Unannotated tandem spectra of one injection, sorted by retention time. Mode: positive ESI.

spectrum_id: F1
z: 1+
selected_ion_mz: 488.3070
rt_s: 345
mass: [117.0548,89.0599,133.0861,99.0806,471.2800,177.1123,87.0442,161.0811,81.0701,195.1227,179.0917,239.1486,143.1069,447.3476,453.1711,407.1738,435.1579,231.1589]
int: [100,64,49,33,19,15,9,7,7,5,5,5,5,4,3,3,3,3]

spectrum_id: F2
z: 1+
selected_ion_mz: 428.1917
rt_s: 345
mass: [393.1543,347.1492,333.1334,375.1438,411.1641,127.0754,365.1596,287.1275,329.1383,379.1366,315.1226,375.1817,361.1284,301.1434,393.1937,117.0548,329.1751,351.1443]
int: [100,64,58,54,51,49,45,43,41,41,39,38,35,34,31,29,28,27]

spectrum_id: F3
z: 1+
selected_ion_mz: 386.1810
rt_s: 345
mass: [190.1593,351.1438,305.1381,333.1330,323.1488,369.1543,337.1282,291.1229,333.1702,273.1122,319.1180,287.1277,351.1815,245.1174,259.1326,217.1232,277.1434,309.1329]
int: [100,48,31,26,24,23,21,20,18,17,16,15,15,14,13,11,11,11]

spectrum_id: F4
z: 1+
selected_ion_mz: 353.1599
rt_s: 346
mass: [353.1584,335.1500,289.1437,229.1226,275.1281,215.1070,257.1176,317.1391,271.1332,187.1120,243.1378,173.0961,233.1168,157.1012,201.0907,161.0962,145.1015,307.1539]
int: [100,65,63,59,50,49,49,45,44,42,40,39,38,36,36,34,33,32]

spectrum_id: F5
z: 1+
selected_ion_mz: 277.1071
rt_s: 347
mass: [121.0285,217.0862,259.0964,231.1019,189.0911,123.0442,183.0655,135.0805,121.0648,171.0807,277.1080,213.0912,205.0978,161.0963,173.0960,185.0964,157.1013,93.0700]
int: [100,32,23,21,19,18,12,11,8,7,7,6,6,5,4,4,3,3]

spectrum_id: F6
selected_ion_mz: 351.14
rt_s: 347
mass: [351.1430,333.1706,333.1331,305.1384,287.1279,287.1641,315.1590,245.1175,171.1167,227.1073,157.1012,273.1136,173.0963,217.1222,159.1168,145.1015,213.1276,315.1228]
int: [100,59,45,37,36,36,36,35,32,32,28,27,27,27,27,26,26,25]

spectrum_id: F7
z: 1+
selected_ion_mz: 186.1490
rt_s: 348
mass: [137.0963,186.1490,109.1013,95.0856,119.0857,154.1228,91.0543,93.0700,134.0966,136.1122,112.1122,81.0702,100.0757,79.0545,95.0492,111.0807,109.0648,169.1225]
int: [100,99,85,78,54,35,26,24,15,9,8,6,6,4,4,4,4,3]

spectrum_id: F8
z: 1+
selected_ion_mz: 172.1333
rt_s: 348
mass: [109.1014,155.1069,119.0857,95.0856,137.0962,81.0701,83.0857,111.0806,91.0543,89.0711,172.1335,93.0700,85.0650]
int: [100,12,8,7,6,6,5,4,4,3,3,2,2]

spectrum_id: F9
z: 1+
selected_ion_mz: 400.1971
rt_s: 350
mass: [365.1598,319.1541,347.1492,301.1434,383.1708,337.1647,305.1383,333.1335,351.1447,287.1277,259.1331,273.1485,245.1178,319.1172,329.1380,347.1861,291.1588,365.1221]
int: [100,72,66,50,49,45,43,43,40,38,33,32,26,26,26,25,25,23]

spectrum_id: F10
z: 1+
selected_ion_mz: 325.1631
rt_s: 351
mass: [325.1621,307.1534,261.1487,173.0964,289.1427,201.0911,219.1020,205.1226,191.1069,145.1014,187.1122,247.1336,272.1202,159.1169,119.0857,233.1167,205.0862,135.0804]
int: [100,12,9,8,8,8,7,7,7,7,7,7,6,6,6,6,6,6]

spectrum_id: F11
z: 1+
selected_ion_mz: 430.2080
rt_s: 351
mass: [395.1743,335.1490,317.1388,377.1598,363.1443,349.1647,331.1545,381.1576,289.1434,299.1275,271.1329,349.1278,345.1335,395.1317,359.1488,303.1229,257.1181,367.1787]
int: [100,76,69,69,69,69,61,56,52,50,49,47,46,44,43,43,40,39]

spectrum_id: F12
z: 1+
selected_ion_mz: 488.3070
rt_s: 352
mass: [89.0599,133.0861,143.1070,81.0702,99.0806,117.0548,171.1021,87.0442,177.1123,471.2805,187.1335,113.0960,435.1588,447.3474,375.1413,407.1691,107.0859,421.1490]
int: [100,77,39,33,32,26,24,18,17,16,10,10,9,8,8,8,7,6]

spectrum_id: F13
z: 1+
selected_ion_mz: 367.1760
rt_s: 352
mass: [367.1750,349.1653,331.1539,303.1592,229.1229,350.1660,243.1383,271.1330,285.1485,215.1069,187.1119,289.1436,109.0649,173.0966,321.1699,257.1536,157.1014,275.1281]
int: [100,95,70,66,60,59,56,52,52,50,49,47,46,46,45,45,44,44]

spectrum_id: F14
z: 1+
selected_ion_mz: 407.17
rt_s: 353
mass: [89.0599,133.0861,407.1704,99.0806,87.0442,177.1125,81.0702,389.1572,99.0443,343.1551,283.1337,85.0650,329.1403,90.0633,297.1489,143.1071,375.1493,325.1443]
int: [100,53,15,15,14,13,7,6,6,5,5,5,4,4,4,4,4,4]

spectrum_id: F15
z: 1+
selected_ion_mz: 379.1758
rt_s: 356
mass: [379.1749,361.1658,315.1595,255.1388,301.1435,231.1380,297.1488,269.1542,171.1172,213.1275,343.1544,199.1120,241.1224,133.1012,157.1015,287.1282,283.1328,213.0909]
int: [100,57,57,41,35,34,34,33,32,31,30,29,29,28,27,25,24,24]

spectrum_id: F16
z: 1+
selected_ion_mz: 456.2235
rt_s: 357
mass: [403.1775,421.1955,421.1465,375.1849,357.1705,343.1546,361.1268,375.1378,407.1765,297.1484,447.3471,329.1383,315.1224,389.1634,439.1481,287.1279,361.1657,393.1511]
int: [100,80,73,62,62,54,52,52,52,48,47,45,45,44,42,42,40,40]

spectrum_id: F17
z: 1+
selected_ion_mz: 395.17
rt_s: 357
mass: [395.1697,377.1577,331.1549,317.1391,285.1488,359.1488,313.1430,271.1334,257.1178,299.1281,215.1071,243.1385,229.1223,157.1017,349.1662,211.1128,133.1013,171.1169]
int: [100,45,39,37,32,31,27,26,26,26,26,25,24,23,23,23,23,22]

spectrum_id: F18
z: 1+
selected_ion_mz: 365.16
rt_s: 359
mass: [365.1586,347.1497,99.0442,301.1437,319.1541,329.1380,241.1223,259.1327,199.1117,171.1171,255.1383,273.1490,157.1013,329.1762,287.1280,333.1378,119.0856,245.1178]
int: [100,49,36,35,33,26,26,25,25,25,24,24,24,23,22,22,21,19]

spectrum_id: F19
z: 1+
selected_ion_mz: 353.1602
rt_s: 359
mass: [353.1578,99.0442,83.0858,289.1439,335.1492,115.0391,275.1280,229.1229,101.0598,317.1385,187.1119,83.0494,257.1175,307.1539,215.1071,173.0966,145.1014,243.1378]
int: [100,78,75,68,67,58,55,54,53,49,44,43,43,43,42,42,40,39]

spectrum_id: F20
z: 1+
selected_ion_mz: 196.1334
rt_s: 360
mass: [178.1229,196.1335,150.0916,150.1278,105.0700,122.0966,107.0856,133.0650]
int: [100,86,11,3,3,2,2,2]

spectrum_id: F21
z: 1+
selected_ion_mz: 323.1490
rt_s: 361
mass: [323.1486,265.1432,305.1382,277.1435,245.1172,109.0649,127.0755,217.1229,175.1119,259.1335,145.1013,199.1120,157.1013,171.1171,231.1378,305.1746,159.1170,95.0493]
int: [100,34,34,27,27,26,25,25,25,24,24,24,23,23,23,22,21,21]

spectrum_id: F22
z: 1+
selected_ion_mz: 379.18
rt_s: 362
mass: [379.1755,361.1652,315.1594,255.1384,297.1487,343.1546,269.1538,333.1702,301.1436,241.1222,283.1329,159.1174,157.1013,319.1554,273.1490,215.1076,287.1606,171.1171]
int: [100,55,46,38,36,36,35,33,33,32,29,27,27,27,26,26,25,24]

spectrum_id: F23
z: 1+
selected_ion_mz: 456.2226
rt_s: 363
mass: [421.1381,403.1781,421.1968,343.1548,375.1405,393.1510,361.1265,375.1831,407.1257,361.1671,357.1725,315.1592,439.1472,329.1388,389.1638,371.1509,297.1485,315.1223]
int: [100,94,92,69,63,62,61,61,61,60,56,55,51,51,50,50,48,45]

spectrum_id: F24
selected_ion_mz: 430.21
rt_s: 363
mass: [395.1723,377.1594,335.1491,363.1440,349.1646,381.1579,317.1385,331.1537,89.0598,345.1339,299.1279,353.1592,303.1220,257.1174,367.1789,229.1232,285.1121,275.1281]
int: [100,88,86,70,67,60,58,55,51,48,47,43,42,41,40,40,37,37]

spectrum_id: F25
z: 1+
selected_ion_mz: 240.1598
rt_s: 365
mass: [208.1336,240.1575,176.1071,191.1069,165.1278,136.0759,180.1016,110.0604,133.1015,138.0912,184.0970,223.1334,222.1501,113.0964,161.0840,107.0857,135.0805,208.0981]
int: [100,34,33,21,15,11,10,6,6,5,4,4,4,4,4,4,4,4]

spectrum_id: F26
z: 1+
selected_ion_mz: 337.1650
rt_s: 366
mass: [337.1643,319.1544,273.1489,231.1382,259.1322,291.1591,301.1433,173.0964,245.1538,255.1380,185.1324,157.1012,171.1169,241.1223,199.1121,185.0961,189.0909,217.1225]
int: [100,72,50,40,39,39,35,34,34,34,34,33,33,32,31,28,28,28]

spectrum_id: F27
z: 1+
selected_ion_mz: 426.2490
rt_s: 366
mass: [96.0809,408.2398,99.0442,426.2550,391.1758,345.1703,373.1647,173.0811,184.0971,79.0545,391.1362,114.0915,97.0649,313.1433,94.0652,409.1954,231.1392,95.0492]
int: [100,67,61,40,33,21,18,17,15,15,15,15,15,14,14,14,14,14]

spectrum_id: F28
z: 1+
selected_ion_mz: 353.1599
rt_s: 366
mass: [353.1584,229.1225,335.1490,289.1435,275.1281,317.1386,215.1072,247.1323,187.1122,119.0855,173.0965,159.1166,243.1384,257.1176,321.1406,307.1544,107.0857,271.1330]
int: [100,62,60,58,48,48,43,41,41,40,40,39,37,37,37,37,34,34]

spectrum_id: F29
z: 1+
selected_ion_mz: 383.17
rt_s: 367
mass: [383.1693,287.1279,319.1544,259.1335,348.1516,301.1436,305.1383,203.1064,347.1498,173.0965,245.1177,365.1575,119.0859,227.1077,273.1471,147.0806,213.1283,333.1341]
int: [100,69,66,65,64,63,62,61,60,57,57,54,53,52,52,50,50,49]

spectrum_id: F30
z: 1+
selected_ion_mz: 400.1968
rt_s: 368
mass: [365.1596,233.1175,347.1489,319.1539,351.1448,204.1752,305.1383,301.1434,333.1333,347.1863,315.1590,383.1709,337.1646,259.1331,241.1235,287.1278,273.1488,287.1639]
int: [100,82,59,56,50,50,50,49,44,42,42,41,41,39,39,39,35,32]

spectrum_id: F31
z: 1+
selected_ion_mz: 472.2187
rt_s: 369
mass: [89.0600,437.1860,359.1492,117.0548,419.1675,391.1761,133.0860,405.1552,313.1430,377.1603,447.3499,423.1714,373.1640,387.1440,87.0442,401.1554,101.0598,109.0650]
int: [100,94,83,76,73,65,62,58,56,52,51,48,48,46,44,41,41,40]

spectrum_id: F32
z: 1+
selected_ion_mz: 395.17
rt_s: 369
mass: [395.1716,297.1839,377.1576,331.1541,317.1386,243.1387,271.1334,157.1013,359.1478,285.1484,299.1276,159.1171,257.1175,313.1437,119.0856,161.0960,145.1013,229.1224]
int: [100,32,32,25,24,24,23,23,22,22,21,21,21,20,20,20,19,18]

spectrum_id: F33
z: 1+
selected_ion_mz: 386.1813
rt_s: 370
mass: [351.1441,305.1384,323.1495,291.1229,369.1544,333.1706,337.1283,351.1815,333.1331,319.1181,273.1125,245.1171,259.1333,309.1334,287.1279,305.1747,277.1433,231.1022]
int: [100,62,61,59,57,56,55,52,47,44,43,41,31,31,30,30,29,29]

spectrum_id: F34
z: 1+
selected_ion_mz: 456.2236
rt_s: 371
mass: [421.1933,403.1781,375.1825,421.1459,361.1661,343.1548,389.1617,385.1618,407.1786,361.1281,357.1709,439.1577,447.3463,375.1424,315.1590,315.1226,371.1496,311.1273]
int: [100,67,64,60,58,55,51,51,51,51,50,44,43,43,42,40,39,38]

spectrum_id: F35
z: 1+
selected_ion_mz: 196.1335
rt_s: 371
mass: [178.1229,196.1335,150.0916,164.1072,136.0758,150.1278,105.0701,164.0706,107.0856,133.0649,122.0966,152.1072]
int: [100,82,10,7,3,3,3,3,3,2,2,2]

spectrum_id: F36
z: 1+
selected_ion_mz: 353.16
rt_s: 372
mass: [353.1586,335.1493,289.1435,275.1280,229.1227,257.1173,173.0961,187.1121,159.1173,215.1074,247.1329,161.0963,243.1381,317.1385,271.1331,307.1547,335.1851,145.1014]
int: [100,68,66,63,61,56,52,50,47,47,45,45,44,44,43,42,42,41]

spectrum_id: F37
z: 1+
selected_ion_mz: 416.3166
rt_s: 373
mass: [416.3197,381.1512,349.1279,321.1335,335.1489,367.1392,381.1985,353.1602,363.1816,339.1446,275.1283,303.1223,363.1426,186.1276,215.1073,317.1391,335.1864,349.1660]
int: [100,82,73,67,61,60,58,57,56,52,49,49,46,46,44,42,42,41]

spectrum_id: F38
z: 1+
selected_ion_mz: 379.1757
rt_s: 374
mass: [379.1751,361.1649,315.1592,343.1546,255.1387,301.1440,269.1537,333.1704,297.1488,283.1335,171.1172,157.1011,199.1125,215.1068,241.1234,173.0964,145.1012,213.1276]
int: [100,52,42,41,36,34,28,28,27,25,25,25,24,24,23,22,22,22]

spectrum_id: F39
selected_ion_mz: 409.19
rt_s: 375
mass: [99.0441,409.1883,391.1755,373.1649,345.1699,285.1488,217.1784,313.1443,327.1592,331.1554,119.0857,135.0804,157.1018,359.1497,145.1016,253.1239,83.0495,213.1278]
int: [100,74,55,53,47,45,43,43,39,38,37,36,35,35,35,35,34,33]

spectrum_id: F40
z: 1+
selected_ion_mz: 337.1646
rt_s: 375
mass: [337.1642,319.1542,301.1435,273.1489,259.1329,119.0856,231.1381,171.1171,157.1015,217.1225,199.1121,255.1384,245.1169,319.1907,173.0961,107.0856,301.1792,203.1063]
int: [100,79,52,51,48,39,36,36,35,34,33,33,33,32,32,31,31,31]

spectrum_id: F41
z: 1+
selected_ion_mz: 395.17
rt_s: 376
mass: [395.1689,331.1543,377.1592,317.1384,299.1284,285.1488,271.1333,243.1383,229.1221,359.1481,171.1172,157.1011,109.0651,145.1012,173.0969,313.1431,363.1459,257.1180]
int: [100,53,53,45,40,39,36,36,35,35,33,32,31,31,31,31,30,30]

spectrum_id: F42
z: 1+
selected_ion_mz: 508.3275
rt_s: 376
mass: [508.3282,490.3170,110.0966,472.3070,434.3276,93.0700,416.3164,454.2965,81.0701,82.0653,109.0649,91.0543,105.0699,81.0338,95.0859,135.0804,95.0492,161.0962]
int: [100,53,51,15,11,4,4,2,2,2,2,2,2,2,2,2,1,1]

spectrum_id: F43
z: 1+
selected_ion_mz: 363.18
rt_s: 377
mass: [363.1803,345.1704,299.1644,285.1485,327.1594,317.1753,171.1174,157.1011,229.1232,145.1013,225.1276,257.1534,243.1374,271.1346,299.1280,345.1330,169.1015,285.1130]
int: [100,62,57,42,39,36,33,31,31,30,30,29,29,28,27,26,25,25]

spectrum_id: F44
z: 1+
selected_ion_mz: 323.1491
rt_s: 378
mass: [323.1478,305.1382,245.1169,217.1227,259.1328,305.1743,171.1168,277.1437,231.1377,159.1170,199.1118,287.1643,203.1071,161.0963,157.1012,189.0913,119.0856,227.1069]
int: [100,62,56,51,48,48,46,45,42,41,40,40,38,34,33,33,32,32]

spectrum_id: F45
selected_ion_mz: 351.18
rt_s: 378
mass: [351.1802,164.0710,333.1704,315.1596,287.1645,245.1538,217.1228,333.1333,287.1286,245.1170,227.1072,157.1015,273.1138,196.0968,259.1322,171.1171,269.1539,145.1013]
int: [100,86,76,61,53,44,43,42,42,41,41,40,40,40,39,39,38,37]

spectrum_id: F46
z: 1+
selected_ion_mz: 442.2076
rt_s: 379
mass: [407.1696,389.1570,361.1647,347.1492,329.1381,393.1553,375.1437,379.1791,343.1541,425.1850,301.1434,269.1176,365.1606,424.2284,241.1224,259.1330,315.1227,255.1384]
int: [100,82,81,75,69,67,64,56,52,50,48,47,47,46,45,45,45,43]

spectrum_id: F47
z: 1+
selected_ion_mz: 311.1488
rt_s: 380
mass: [233.1174,109.1014,311.1480,293.1388,107.0858,252.1961,265.1429,237.1673,191.1068,95.0856,215.1070,173.0962,121.1014,219.1019,247.1324,81.0701,145.1013,93.0700]
int: [100,80,77,61,59,57,54,51,48,48,48,47,46,44,44,44,43,42]

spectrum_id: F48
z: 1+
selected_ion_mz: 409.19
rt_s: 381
mass: [409.1873,391.1778,313.1438,373.1651,327.1591,345.1731,285.1492,161.0963,109.0647,331.1548,225.1288,359.1498,299.1640,229.1226,271.1331,99.0444,267.1382,173.0959]
int: [100,50,48,46,41,41,36,36,35,35,35,35,33,33,32,32,31,30]

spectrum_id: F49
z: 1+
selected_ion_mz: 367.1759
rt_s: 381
mass: [367.1746,117.0547,117.0911,349.1647,229.1223,289.1439,303.1588,271.1335,331.1539,243.1383,201.1276,285.1485,173.0957,119.0856,317.1388,257.1544,159.1171,215.1076]
int: [100,99,76,68,56,55,52,52,47,47,44,42,41,41,40,40,40,40]

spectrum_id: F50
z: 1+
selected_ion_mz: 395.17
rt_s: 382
mass: [395.1689,377.1576,271.1334,331.1544,299.1280,317.1390,285.1485,359.1492,239.1078,229.1223,215.1067,107.0856,243.1373,363.1410,173.0965,313.1434,189.0909,187.1122]
int: [100,54,47,46,43,40,39,36,34,33,33,32,31,30,30,30,30,29]

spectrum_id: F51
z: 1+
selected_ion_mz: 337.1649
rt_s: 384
mass: [337.1638,319.1541,273.1487,259.1330,301.1432,217.1226,231.1386,245.1535,185.1330,171.1172,203.1069,157.1014,213.1275,241.1236,199.1115,291.1587,173.0966,213.0910]
int: [100,67,49,45,33,31,31,31,29,27,26,26,26,26,25,24,24,24]

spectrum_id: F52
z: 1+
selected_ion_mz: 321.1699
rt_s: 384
mass: [321.1696,303.1597,275.1643,257.1537,243.1379,261.1479,187.1118,215.1075,285.1487,173.0961,229.1225,145.1015,171.1172,119.0859,201.0913,159.1170,303.1226,133.1016]
int: [100,62,35,33,33,32,30,30,27,26,26,25,25,24,24,24,23,23]

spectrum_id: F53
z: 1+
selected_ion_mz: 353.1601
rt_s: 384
mass: [353.1589,335.1496,275.1288,289.1445,229.1231,173.0965,145.1015,215.1066,257.1182,317.1391,335.1866,187.1119,119.0858,175.1118,317.1763,307.1552,293.1401,243.1382]
int: [100,81,79,71,71,57,54,54,53,53,52,52,50,47,47,45,44,43]

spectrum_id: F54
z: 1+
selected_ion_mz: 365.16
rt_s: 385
mass: [365.1585,347.1491,259.1331,329.1385,347.1864,301.1436,287.1280,241.1221,157.1014,301.1801,199.1119,227.1077,319.1544,213.1277,329.1752,171.1174,255.1382,185.0965]
int: [100,42,41,41,39,39,32,31,31,28,27,27,26,26,26,26,26,25]

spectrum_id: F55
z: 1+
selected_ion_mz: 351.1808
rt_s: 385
mass: [351.1799,333.1701,315.1591,333.1332,273.1128,273.1490,157.1012,199.1118,287.1644,107.0859,245.1169,145.1014,259.1339,319.1151,227.1075,227.1427,269.1536,119.0857]
int: [100,71,47,41,38,38,37,37,35,35,34,34,33,33,32,30,30,30]

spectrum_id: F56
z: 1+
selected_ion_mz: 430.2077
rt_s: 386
mass: [395.1711,381.1550,377.1592,349.1649,335.1492,363.1442,317.1382,367.1762,331.1539,345.1330,303.1228,271.1332,275.1278,377.1997,229.1231,289.1432,353.1611,215.1071]
int: [100,89,82,76,74,70,65,63,57,53,53,53,52,49,47,46,46,45]

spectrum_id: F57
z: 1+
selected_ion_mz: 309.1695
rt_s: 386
mass: [309.1691,291.1589,273.1487,161.0965,231.1022,245.1539,145.1014,231.1381,135.0805,203.1071,95.0494,119.0857,189.0912,157.1013,159.1170,133.1011,291.1953,175.1121]
int: [100,53,38,37,37,37,35,34,31,31,30,29,29,29,28,28,27,27]

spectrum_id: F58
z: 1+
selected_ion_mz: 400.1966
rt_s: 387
mass: [204.1751,365.1598,319.1542,337.1646,305.1383,333.1337,351.1443,383.1700,347.1487,287.1280,259.1333,347.1862,323.1494,301.1436,245.1170,273.1456,241.1231,217.1229]
int: [100,36,26,26,24,21,20,20,20,18,15,13,13,12,12,11,11,10]

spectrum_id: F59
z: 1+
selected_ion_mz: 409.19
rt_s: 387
mass: [409.1866,391.1746,345.1361,313.1139,285.1232,331.1551,271.1331,359.1498,229.1227,285.1506,105.0701,373.1639,93.0700,107.0858,145.1012,317.1391,201.0915,253.1230]
int: [100,58,50,48,48,47,45,44,39,38,38,36,35,34,33,33,32,32]

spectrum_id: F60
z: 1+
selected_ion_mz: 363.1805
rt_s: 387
mass: [363.1804,345.1703,299.1646,327.1595,285.1487,257.1539,171.1168,317.1758,159.1169,211.1126,239.1435,317.1386,267.1383,345.1327,215.1078,257.1166,161.0966,119.0857]
int: [100,63,41,38,34,27,26,25,24,23,23,22,22,22,22,22,21,21]

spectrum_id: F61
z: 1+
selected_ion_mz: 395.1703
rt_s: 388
mass: [395.1691,377.1552,331.1534,271.1330,317.1387,299.1274,299.1644,171.1169,377.2037,229.1223,281.1538,187.1119,345.1336,149.0967,331.1913,359.1492,215.1078,109.0647]
int: [100,37,36,33,33,33,30,29,28,26,26,25,25,25,24,24,24,24]

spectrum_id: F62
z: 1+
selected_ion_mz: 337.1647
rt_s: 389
mass: [337.1639,319.1540,273.1487,301.1432,145.1015,259.1325,245.1537,291.1594,231.1388,157.1013,217.1223,185.1326,203.1067,171.1172,107.0859,255.1381,199.1120,213.1281]
int: [100,65,45,33,29,28,28,27,27,25,24,24,23,22,21,21,20,20]

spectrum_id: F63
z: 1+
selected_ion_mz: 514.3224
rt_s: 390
mass: [99.0442,89.0599,133.0861,99.0806,81.0701,497.2974,117.0550,143.1063,114.0915,87.0443,479.1928,177.1125,97.0649,447.1647,447.3464,95.0494,187.1331,355.1550]
int: [100,43,24,20,13,13,10,10,10,8,7,7,6,6,6,6,5,5]

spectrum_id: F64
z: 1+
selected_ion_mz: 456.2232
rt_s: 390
mass: [421.1913,403.1737,375.1825,361.1653,343.1548,117.0549,389.1618,407.1752,393.1964,357.1702,375.1402,301.1436,371.1497,255.1401,203.1064,361.1273,421.1442,315.1226]
int: [100,89,64,63,63,59,57,54,44,42,42,40,40,39,39,38,38,38]

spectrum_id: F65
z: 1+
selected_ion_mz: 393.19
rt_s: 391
mass: [393.1911,375.1816,329.1754,227.1073,199.1124,269.1534,375.1415,107.0857,269.1191,357.1696,301.1435,183.1169,119.0858,297.1483,129.0185,185.1327,157.1013,255.1380]
int: [100,53,40,35,35,35,35,33,32,32,31,30,30,29,29,29,29,29]

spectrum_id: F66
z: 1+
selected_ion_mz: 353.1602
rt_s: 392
mass: [353.1584,335.1859,335.1491,317.1753,229.1229,275.1282,161.0964,257.1178,215.1069,307.1544,289.1437,107.0858,243.1380,173.0965,133.1014,257.1537,247.1327,191.1068]
int: [100,64,59,53,50,47,47,47,45,43,42,40,40,38,38,37,36,36]

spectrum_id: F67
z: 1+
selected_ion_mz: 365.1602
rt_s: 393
mass: [365.1584,301.1436,347.1491,329.1754,347.1863,319.1540,287.1284,259.1333,227.1071,199.1122,171.1172,213.1275,287.1643,157.1012,109.0651,273.1487,255.1376,119.0857]
int: [100,37,36,36,35,31,31,31,30,29,28,28,27,27,26,26,26,26]

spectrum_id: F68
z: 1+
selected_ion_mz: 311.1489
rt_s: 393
mass: [233.1177,265.1432,205.1229,173.0965,187.1118,311.1472,215.1073,191.1071,293.1385,247.1330,275.1278,261.1122,219.1020,107.0857,133.1013,119.0855,159.0806,149.0966]
int: [100,67,47,44,42,42,40,34,34,33,30,29,29,29,26,26,25,25]

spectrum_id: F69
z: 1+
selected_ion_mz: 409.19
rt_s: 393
mass: [409.1845,391.1754,331.1554,285.1488,109.0649,345.1744,299.1646,373.1642,119.0856,225.1278,145.1015,107.0859,229.1221,243.1376,199.1116,159.1172,313.1433,133.1013]
int: [100,52,42,39,38,36,35,34,34,34,32,32,31,31,31,31,30,30]

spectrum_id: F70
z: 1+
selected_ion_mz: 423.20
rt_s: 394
mass: [109.0648,135.0807,107.0860,405.1544,387.1799,95.0490,327.1599,281.1536,313.1432,157.1015,345.1704,171.1162,119.0859,271.1328,243.1009,341.1751,105.0702,253.1238]
int: [100,87,83,80,80,79,77,77,75,75,72,71,71,71,71,70,68,68]

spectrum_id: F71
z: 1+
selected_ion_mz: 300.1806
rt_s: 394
mass: [283.1539,265.1436,223.1333,225.1125,181.0862,247.1330,207.1017,85.0286,181.1223,205.1228,113.0599,107.0856,123.0806,153.0913,125.0964,111.0806,165.0913,219.1384]
int: [100,40,37,23,19,10,9,9,9,9,9,7,5,5,5,5,5,5]

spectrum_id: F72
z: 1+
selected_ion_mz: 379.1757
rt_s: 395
mass: [379.1745,361.1649,315.1590,255.1385,301.1435,343.1541,213.1277,283.1331,333.1689,241.1233,269.1536,227.1071,109.0652,273.1490,199.1127,183.1169,297.1488,107.0857]
int: [100,48,47,37,33,32,31,30,28,27,27,25,25,25,25,25,24,24]

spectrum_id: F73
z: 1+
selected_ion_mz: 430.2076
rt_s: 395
mass: [395.1703,381.1554,335.1494,363.1439,377.1587,317.1384,349.1646,367.1758,207.0656,331.1534,303.1234,171.0660,345.1333,117.0548,289.1433,257.1176,89.0599,135.0806]
int: [100,80,78,73,61,57,51,49,49,49,47,46,46,44,44,40,38,38]

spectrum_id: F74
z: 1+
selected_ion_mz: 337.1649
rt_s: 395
mass: [337.1639,319.1543,277.1070,259.1326,273.1486,231.1381,175.1118,157.1013,291.1588,159.1171,203.1069,245.1536,171.1169,173.0965,217.1222,119.0857,231.1022,145.1013]
int: [100,66,48,44,44,43,42,40,40,40,39,37,37,36,36,36,33,32]

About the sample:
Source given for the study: environmental samples
Mass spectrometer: Q Exactive
Run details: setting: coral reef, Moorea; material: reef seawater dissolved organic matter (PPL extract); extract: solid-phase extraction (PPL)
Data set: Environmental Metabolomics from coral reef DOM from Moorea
